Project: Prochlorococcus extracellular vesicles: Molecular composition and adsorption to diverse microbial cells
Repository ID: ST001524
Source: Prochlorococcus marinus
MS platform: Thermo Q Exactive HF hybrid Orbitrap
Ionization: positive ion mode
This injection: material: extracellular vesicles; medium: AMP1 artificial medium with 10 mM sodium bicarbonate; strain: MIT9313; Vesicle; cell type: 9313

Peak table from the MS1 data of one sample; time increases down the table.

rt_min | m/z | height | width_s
7.59 | 152.093 | 4.5e4 | 89
7.59 | 376.319 | 4.4e4 | 16
7.59 | 181.040 | 4.0e4 | 29
7.59 | 212.024 | 3.9e4 | 28
7.59 | 80.948 | 3.7e4 | 13
7.61 | 157.108 | 1.6e5 | 124
7.61 | 148.087 | 1.1e5 | 139
7.61 | 143.114 | 9.4e4 | 180
7.61 | 141.077 | 9.1e4 | 77
7.61 | 123.075 | 6.0e4 | 133
7.61 | 207.186 | 5.1e4 | 208
7.61 | 191.111 | 4.8e4 | 61
7.61 | 128.118 | 4.8e4 | 107
7.61 | 218.103 | 4.1e4 | 43
7.61 | 86.097 | 3.9e4 | 21
7.61 | 310.926 | 3.6e4 | 13
7.62 | 143.120 | 1.7e5 | 184
7.62 | 180.138 | 4.0e4 | 18
7.62 | 204.124 | 3.8e4 | 40
7.62 | 217.155 | 3.7e4 | 12
7.62 | 192.088 | 3.6e4 | 47
7.64 | 156.991 | 5.4e4 | 53
7.64 | 156.113 | 4.8e4 | 137
7.64 | 172.133 | 3.7e4 | 22
7.65 | 134.071 | 1.1e5 | 146
7.65 | 167.068 | 5.1e4 | 64
7.65 | 160.097 | 3.9e4 | 28
7.65 | 193.170 | 3.8e4 | 24
7.67 | 131.118 | 3.5e5 | 471
7.67 | 129.070 | 3.7e4 | 18
7.68 | 134.102 | 6.4e4 | 20
7.68 | 155.054 | 6.0e4 | 13
7.68 | 89.080 | 5.2e4 | 41
7.68 | 91.051 | 4.6e4 | 41
7.68 | 125.090 | 4.3e4 | 15
7.72 | 106.087 | 3.0e5 | 241
7.72 | 313.044 | 4.9e4 | 25
7.72 | 173.092 | 3.8e4 | 16
7.73 | 141.051 | 2.0e5 | 73
7.73 | 101.116 | 4.3e4 | 8
7.73 | 294.265 | 4.2e4 | 8
7.73 | 250.144 | 4.1e4 | 9
7.75 | 242.223 | 4.7e5 | 73
7.75 | 367.094 | 1.9e5 | 65
7.75 | 186.124 | 1.8e5 | 139
7.75 | 120.973 | 5.4e4 | 19
7.75 | 194.104 | 5.2e4 | 159
7.75 | 185.092 | 4.8e4 | 289
7.75 | 256.059 | 4.3e4 | 25
7.75 | 91.030 | 3.6e4 | 28
7.76 | 123.067 | 1.5e5 | 126
7.76 | 131.126 | 8.0e4 | 103
7.76 | 160.133 | 7.9e4 | 166
7.76 | 124.044 | 6.9e4 | 67
7.76 | 169.108 | 6.7e4 | 105
7.76 | 181.031 | 5.9e4 | 30
7.76 | 332.186 | 4.4e4 | 51
7.76 | 209.201 | 3.7e4 | 14
7.76 | 140.038 | 3.6e4 | 14
7.78 | 125.038 | 2.3e5 | 67
7.78 | 139.050 | 1.7e5 | 21
7.78 | 103.098 | 6.7e4 | 23
7.78 | 154.080 | 4.9e4 | 42
7.78 | 199.119 | 4.8e4 | 115
7.78 | 220.119 | 4.6e4 | 57
7.78 | 111.075 | 4.3e4 | 67
7.78 | 143.067 | 4.1e4 | 29
7.80 | 148.097 | 3.4e5 | 154
7.80 | 250.051 | 3.4e5 | 214
7.80 | 122.007 | 8.5e4 | 43
7.80 | 146.093 | 6.1e4 | 86
7.80 | 187.098 | 4.6e4 | 72
7.80 | 137.984 | 4.3e4 | 37
7.80 | 242.999 | 4.2e4 | 12
7.80 | 197.103 | 4.1e4 | 22
7.80 | 304.285 | 3.7e4 | 20
7.81 | 176.093 | 1.6e5 | 113
7.81 | 275.091 | 1.6e5 | 104
7.81 | 587.453 | 1.6e5 | 191
7.81 | 274.057 | 7.8e4 | 24
7.81 | 220.925 | 7.4e4 | 73
7.81 | 319.055 | 7.1e4 | 28
7.81 | 183.073 | 6.9e4 | 52
7.81 | 166.083 | 6.3e4 | 49
7.81 | 186.944 | 6.2e4 | 20
7.81 | 143.048 | 4.8e4 | 44
7.81 | 194.128 | 4.2e4 | 12
7.81 | 171.088 | 4.1e4 | 23
7.81 | 225.029 | 4.1e4 | 28
7.83 | 105.074 | 1.3e5 | 93
7.83 | 182.078 | 6.5e4 | 57
7.83 | 197.008 | 4.7e4 | 30
7.83 | 115.059 | 4.4e4 | 10
7.83 | 199.042 | 3.8e4 | 9
7.84 | 180.044 | 4.7e5 | 70
7.84 | 163.033 | 8.5e4 | 32
7.84 | 179.054 | 8.0e4 | 65
7.84 | 82.014 | 5.6e4 | 67
7.86 | 87.094 | 2.4e5 | 21
7.86 | 165.062 | 1.5e5 | 91
7.86 | 162.103 | 4.8e4 | 111
7.86 | 121.076 | 4.1e4 | 77
7.87 | 192.062 | 1.2e5 | 121
7.89 | 99.069 | 4.2e4 | 55
7.89 | 150.077 | 3.7e4 | 53
7.91 | 165.071 | 1.5e5 | 71
7.91 | 151.035 | 1.4e5 | 91
7.91 | 189.114 | 5.8e4 | 69
7.91 | 166.071 | 5.0e4 | 76
7.91 | 238.191 | 4.1e4 | 42
7.91 | 180.999 | 4.0e4 | 11
7.92 | 97.992 | 6.4e4 | 54
7.92 | 232.154 | 4.2e4 | 40
7.92 | 151.061 | 3.6e4 | 37
7.95 | 201.039 | 7.4e4 | 29
7.97 | 114.103 | 5.6e4 | 74
7.99 | 423.183 | 1.1e5 | 111
7.99 | 236.128 | 5.9e4 | 99
7.99 | 264.159 | 4.9e4 | 142
7.99 | 450.150 | 4.6e4 | 25
7.99 | 328.000 | 4.4e4 | 29
7.99 | 141.202 | 3.6e4 | 7
8.00 | 317.196 | 2.5e5 | 20
8.00 | 292.035 | 1.9e5 | 25
8.00 | 273.148 | 9.7e4 | 19
8.00 | 285.029 | 9.0e4 | 113
8.00 | 166.108 | 8.0e4 | 26
8.00 | 294.032 | 7.4e4 | 22
8.00 | 149.024 | 4.6e4 | 60
8.00 | 120.081 | 3.6e4 | 21
8.00 | 408.368 | 3.6e4 | 11
8.02 | 235.143 | 8.5e4 | 26
8.02 | 138.092 | 3.6e4 | 47
8.03 | 349.994 | 6.4e4 | 19
8.03 | 275.853 | 5.5e4 | 24
8.03 | 180.138 | 3.8e4 | 53
8.05 | 179.962 | 5.5e4 | 20
8.05 | 142.061 | 4.5e4 | 362
8.06 | 144.081 | 4.6e4 | 58
8.06 | 351.991 | 4.5e4 | 22
8.06 | 318.200 | 4.1e4 | 10
8.06 | 273.856 | 3.6e4 | 28
8.08 | 80.948 | 2.3e5 | 56
8.08 | 276.196 | 1.4e5 | 64
8.08 | 177.965 | 7.0e4 | 17
8.08 | 126.078 | 5.3e4 | 55
8.08 | 115.050 | 4.7e4 | 121
8.08 | 329.997 | 4.3e4 | 23
8.08 | 113.084 | 4.1e4 | 28
8.10 | 270.279 | 1.2e5 | 301
8.10 | 354.036 | 9.5e4 | 65
8.10 | 352.201 | 8.3e4 | 102
8.10 | 141.547 | 8.3e4 | 33
8.10 | 161.082 | 6.4e4 | 111
8.10 | 105.066 | 5.8e4 | 113
8.10 | 391.284 | 5.7e4 | 78
8.10 | 223.033 | 4.4e4 | 23
8.11 | 224.128 | 2.7e5 | 200
8.11 | 85.040 | 1.9e5 | 101
8.11 | 319.193 | 8.8e4 | 18
8.11 | 217.894 | 6.6e4 | 46
8.11 | 292.023 | 5.2e4 | 32
8.11 | 163.030 | 4.4e4 | 28
8.11 | 197.103 | 4.2e4 | 14
8.11 | 125.090 | 3.8e4 | 41
8.13 | 214.943 | 6.3e4 | 26
8.13 | 215.897 | 5.8e4 | 37
8.13 | 187.127 | 4.1e4 | 53
8.13 | 172.153 | 3.8e4 | 8
8.14 | 161.033 | 1.0e5 | 32
8.16 | 216.940 | 3.7e4 | 43
8.18 | 82.946 | 9.3e4 | 59
8.18 | 140.057 | 5.3e4 | 177
8.19 | 208.116 | 1.6e5 | 22
8.19 | 221.128 | 1.5e5 | 100
8.19 | 191.089 | 1.3e5 | 21
8.19 | 104.107 | 6.0e4 | 110
8.19 | 365.207 | 4.6e4 | 37
8.21 | 142.119 | 2.0e5 | 30
8.21 | 260.965 | 5.5e4 | 41
8.21 | 294.020 | 3.8e4 | 6
8.21 | 277.897 | 3.6e4 | 25
8.22 | 191.111 | 3.6e4 | 30
8.24 | 160.108 | 5.2e4 | 12
8.24 | 220.119 | 4.2e4 | 11
8.27 | 142.948 | 1.0e5 | 91
8.29 | 203.043 | 5.4e4 | 30
8.29 | 244.118 | 3.6e4 | 30
8.30 | 211.119 | 4.0e4 | 15
8.30 | 411.995 | 3.7e4 | 14
8.32 | 223.116 | 4.9e5 | 177
8.32 | 350.326 | 3.6e4 | 5
8.33 | 164.930 | 1.1e5 | 65
8.33 | 191.104 | 5.2e4 | 66
8.37 | 91.030 | 4.2e4 | 20
8.41 | 196.865 | 4.4e4 | 44
8.44 | 116.144 | 4.4e4 | 31
8.46 | 162.112 | 7.7e4 | 16
8.46 | 182.190 | 7.4e4 | 36
8.46 | 106.065 | 4.2e4 | 18
